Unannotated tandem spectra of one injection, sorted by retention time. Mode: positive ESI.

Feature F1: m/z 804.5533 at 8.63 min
No., ProductMz, intensity
1, 91.104, 4
2, 236.150, 4
3, 349.199, 22
4, 461.250, 13
5, 717.491, 100
6, 730.525, 7
7, 731.519, 19
8, 786.595, 6

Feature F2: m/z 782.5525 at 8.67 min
No., ProductMz, intensity
1, 122.151, 2
2, 171.038, 2
3, 179.856, 2
4, 184.074, 4
5, 236.150, 14
6, 456.369, 4
7, 474.381, 6
8, 541.121, 2
9, 634.500, 4
10, 652.510, 7
11, 691.523, 4
12, 693.540, 33
13, 703.522, 3
14, 709.529, 2
15, 747.509, 10
16, 750.547, 8
17, 765.522, 15
18, 782.551, 100

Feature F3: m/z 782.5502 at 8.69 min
No., ProductMz, intensity
1, 144.102, 3
2, 178.026, 3
3, 184.073, 6
4, 215.021, 3
5, 236.149, 13
6, 456.367, 5
7, 474.379, 9
8, 538.525, 3
9, 589.778, 4
10, 639.360, 4
11, 652.514, 4
12, 691.530, 4
13, 693.540, 26
14, 700.102, 3
15, 747.507, 12
16, 750.548, 10
17, 765.519, 12
18, 782.549, 100

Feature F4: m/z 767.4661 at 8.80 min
No., ProductMz, intensity
1, 91.039, 4
2, 170.923, 4
3, 195.004, 7
4, 236.150, 12
5, 319.834, 5
6, 385.044, 4
7, 395.349, 36
8, 489.245, 23
9, 502.412, 6
10, 519.291, 13
11, 562.687, 5
12, 767.468, 100

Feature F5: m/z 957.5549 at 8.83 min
No., ProductMz, intensity
1, 515.195, 6
2, 542.178, 7
3, 574.208, 37
4, 604.209, 7
5, 615.206, 19
6, 647.235, 100
7, 679.266, 26
8, 858.953, 5

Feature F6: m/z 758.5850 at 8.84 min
No., ProductMz, intensity
1, 86.097, 10
2, 125.000, 8
3, 184.073, 100
4, 415.282, 7
5, 671.522, 91
6, 684.554, 17
7, 758.590, 56

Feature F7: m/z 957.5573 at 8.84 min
No., ProductMz, intensity
1, 118.841, 5
2, 148.892, 4
3, 187.095, 5
4, 231.759, 5
5, 504.084, 5
6, 515.193, 6
7, 547.180, 6
8, 574.206, 43
9, 604.212, 7
10, 615.207, 12
11, 644.654, 6
12, 647.236, 100
13, 679.262, 32
14, 838.299, 6

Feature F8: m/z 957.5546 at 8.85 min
No., ProductMz, intensity
1, 192.197, 6
2, 224.142, 6
3, 237.242, 5
4, 258.762, 5
5, 574.204, 46
6, 604.217, 10
7, 615.206, 13
8, 647.236, 100
9, 679.257, 25
10, 729.647, 6
11, 779.019, 6
12, 903.055, 7

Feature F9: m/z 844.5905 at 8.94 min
No., ProductMz, intensity
1, 347.220, 50
2, 387.251, 5
3, 441.260, 4
4, 459.271, 10
5, 699.518, 14
6, 723.517, 100
7, 727.511, 18
8, 741.524, 5
9, 757.519, 17
10, 844.592, 11

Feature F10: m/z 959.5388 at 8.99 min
No., ProductMz, intensity
1, 444.216, 18
2, 507.226, 7
3, 535.217, 8
4, 561.197, 4
5, 563.211, 18
6, 565.192, 5
7, 575.206, 4
8, 576.208, 8
9, 579.207, 12
10, 589.193, 42
11, 607.203, 78
12, 621.221, 23
13, 639.230, 100
14, 649.228, 12
15, 681.243, 22

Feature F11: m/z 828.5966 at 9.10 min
No., ProductMz, intensity
1, 347.219, 36
2, 587.429, 6
3, 741.527, 100
4, 828.594, 16

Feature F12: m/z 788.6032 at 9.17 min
No., ProductMz, intensity
1, 86.096, 12
2, 125.000, 6
3, 144.102, 4
4, 184.073, 100
5, 236.149, 18
6, 524.358, 5
7, 701.566, 6
8, 788.605, 27

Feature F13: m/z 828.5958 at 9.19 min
No., ProductMz, intensity
1, 113.060, 5
2, 347.219, 25
3, 459.272, 7
4, 587.428, 6
5, 741.527, 100
6, 828.597, 15

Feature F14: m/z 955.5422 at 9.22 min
No., ProductMz, intensity
1, 513.177, 68
2, 523.154, 35
3, 550.182, 7
4, 551.192, 8
5, 555.188, 100
6, 568.188, 5
7, 572.192, 56
8, 573.197, 6
9, 609.203, 7
10, 627.208, 93
11, 645.220, 55
12, 677.246, 29

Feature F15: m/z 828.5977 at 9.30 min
No., ProductMz, intensity
1, 113.060, 5
2, 134.965, 4
3, 329.207, 10
4, 347.219, 6
5, 514.705, 5
6, 622.611, 4
7, 723.517, 5
8, 725.536, 10
9, 741.401, 8
10, 741.527, 100
11, 769.511, 9
12, 828.596, 30

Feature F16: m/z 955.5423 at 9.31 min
No., ProductMz, intensity
1, 513.177, 58
2, 523.156, 37
3, 551.192, 7
4, 555.187, 100
5, 572.191, 49
6, 573.193, 5
7, 595.182, 5
8, 609.195, 6
9, 627.208, 82
10, 645.219, 45
11, 677.246, 15

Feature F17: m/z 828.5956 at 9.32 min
No., ProductMz, intensity
1, 113.060, 5
2, 184.074, 5
3, 329.210, 12
4, 347.220, 11
5, 459.273, 4
6, 723.517, 7
7, 725.534, 8
8, 741.527, 100
9, 769.519, 13
10, 828.597, 34

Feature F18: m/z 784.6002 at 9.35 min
No., ProductMz, intensity
1, 86.013, 5
2, 86.096, 17
3, 102.920, 4
4, 125.000, 5
5, 184.073, 100
6, 325.705, 5
7, 697.536, 66
8, 710.565, 9
9, 784.603, 39

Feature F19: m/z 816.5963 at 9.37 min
No., ProductMz, intensity
1, 76.090, 5
2, 184.073, 7
3, 371.257, 7
4, 392.946, 6
5, 422.816, 6
6, 574.279, 6
7, 695.518, 7
8, 711.514, 24
9, 713.535, 9
10, 729.528, 100
11, 757.517, 11
12, 816.599, 44

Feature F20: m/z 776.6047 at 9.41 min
No., ProductMz, intensity
1, 124.839, 5
2, 144.102, 12
3, 179.143, 6
4, 184.073, 24
5, 236.150, 72
6, 331.263, 15
7, 428.338, 23
8, 446.347, 38
9, 484.967, 6
10, 566.406, 11
11, 616.921, 6
12, 776.603, 100

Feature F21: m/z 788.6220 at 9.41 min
No., ProductMz, intensity
1, 86.097, 9
2, 125.000, 4
3, 184.073, 100
4, 236.150, 11
5, 701.564, 10
6, 788.622, 16

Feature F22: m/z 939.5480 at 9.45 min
No., ProductMz, intensity
1, 497.182, 18
2, 556.195, 100
3, 569.202, 8
4, 629.224, 74

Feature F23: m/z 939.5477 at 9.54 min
No., ProductMz, intensity
1, 497.182, 17
2, 556.195, 100
3, 569.203, 8
4, 629.224, 73

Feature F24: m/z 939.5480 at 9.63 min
No., ProductMz, intensity
1, 497.182, 17
2, 556.195, 100
3, 569.202, 5
4, 629.224, 68
5, 661.250, 7

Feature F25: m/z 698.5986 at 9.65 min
No., ProductMz, intensity
1, 144.102, 16
2, 162.113, 5
3, 236.149, 92
4, 428.335, 4
5, 442.352, 10
6, 456.367, 17
7, 460.365, 18
8, 474.379, 34
9, 488.395, 6
10, 698.595, 100

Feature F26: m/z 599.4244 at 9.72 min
No., ProductMz, intensity
1, 108.045, 3
2, 121.102, 4
3, 131.048, 3
4, 138.076, 3
5, 287.161, 12
6, 319.224, 5
7, 321.240, 13
8, 599.426, 100

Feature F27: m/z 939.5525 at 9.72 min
No., ProductMz, intensity
1, 497.181, 12
2, 556.195, 100
3, 569.202, 4
4, 629.225, 63
5, 661.251, 5

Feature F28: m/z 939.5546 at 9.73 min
No., ProductMz, intensity
1, 91.864, 5
2, 497.182, 16
3, 556.195, 100
4, 629.225, 65
5, 661.252, 9
6, 907.540, 4

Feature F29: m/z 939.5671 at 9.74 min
No., ProductMz, intensity
1, 218.120, 4
2, 219.174, 12
3, 476.503, 4
4, 497.182, 20
5, 512.469, 5
6, 556.195, 100
7, 564.645, 5
8, 597.212, 5
9, 629.224, 75
10, 661.250, 8
11, 673.830, 5

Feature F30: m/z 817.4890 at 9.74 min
No., ProductMz, intensity
1, 77.067, 5
2, 81.070, 8
3, 85.030, 6
4, 201.123, 6
5, 217.934, 6
6, 241.133, 6
7, 242.142, 12
8, 253.266, 6
9, 271.144, 9
10, 362.102, 7
11, 385.180, 7
12, 400.201, 19
13, 418.213, 92
14, 493.255, 7
15, 552.277, 8
16, 595.293, 31
17, 599.107, 8
18, 613.302, 100

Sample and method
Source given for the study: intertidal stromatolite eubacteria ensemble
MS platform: Q Exactive
Preparation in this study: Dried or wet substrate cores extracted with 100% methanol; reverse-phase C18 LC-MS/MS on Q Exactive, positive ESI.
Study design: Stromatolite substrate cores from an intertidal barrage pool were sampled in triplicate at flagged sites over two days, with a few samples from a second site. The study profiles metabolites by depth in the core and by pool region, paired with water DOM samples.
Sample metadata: core depth: top; time: day 2; material: stromatolite substrate core; extract: methanol (100%); method: C18 reverse phase, positive ESI, Q Exactive; setting: Lower of pool
Project: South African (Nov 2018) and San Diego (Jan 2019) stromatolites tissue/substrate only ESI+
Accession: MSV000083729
